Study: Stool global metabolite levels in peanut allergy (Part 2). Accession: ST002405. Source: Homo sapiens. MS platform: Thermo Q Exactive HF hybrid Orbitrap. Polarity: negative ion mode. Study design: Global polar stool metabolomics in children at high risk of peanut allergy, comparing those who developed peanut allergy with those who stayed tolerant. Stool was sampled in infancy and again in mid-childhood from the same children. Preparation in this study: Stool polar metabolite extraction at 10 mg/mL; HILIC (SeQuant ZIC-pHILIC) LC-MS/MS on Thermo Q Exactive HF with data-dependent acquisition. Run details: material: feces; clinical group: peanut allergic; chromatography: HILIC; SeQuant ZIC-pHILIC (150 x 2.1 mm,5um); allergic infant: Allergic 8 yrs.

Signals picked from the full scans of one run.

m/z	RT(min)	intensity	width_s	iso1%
130.0594	7.59	3.5e4	16	-
300.0936	7.61	1.5e5	16	-
314.0729	7.61	1.3e5	17	-
370.0991	7.61	4.8e4	19	-
261.0842	7.61	4.4e4	9	-
248.1137	7.61	3.9e4	61	-
150.0414	7.63	1.8e5	20	-
290.1146	7.63	1.2e5	16	13
239.0670	7.63	1.2e5	15	-
308.1352	7.63	6.5e4	11	-
247.0680	7.63	5.5e4	10	-
319.1035	7.63	3.7e4	16	-
320.0770	7.63	3.6e4	12	-
198.0882	7.63	3.6e4	15	-
177.0226	7.63	3.6e4	6	-
220.0822	7.63	3.4e4	26	-
192.0874	7.66	1.2e5	20	-
145.0499	7.66	7.9e4	6	-
155.0013	7.66	6.1e4	9	-
291.0949	7.66	5.7e4	9	-
259.0821	7.66	5.6e4	18	-
297.1188	7.66	5.5e4	14	-
473.1873	7.66	5.2e4	16	-
88.0473	7.66	4.9e4	27	-
149.0603	7.66	4.1e4	9	-
87.0590	7.66	4.1e4	19	-
284.0623	7.66	4.0e4	19	-
73.0398	7.66	3.9e4	27	-
196.0724	7.69	9.3e4	12	-
244.0825	7.69	6.1e4	15	-
135.0445	7.69	4.5e4	23	-
130.0598	7.69	3.4e4	8	-
127.0393	7.71	1.9e5	18	-
228.0988	7.71	1.8e5	13	-
173.0450	7.71	1.4e5	11	-
271.0824	7.71	7.9e4	14	-
155.0345	7.71	5.4e4	14	-
95.9791	7.71	5.0e4	19	-
322.1146	7.71	4.6e4	13	-
122.5668	7.71	4.4e4	13	-
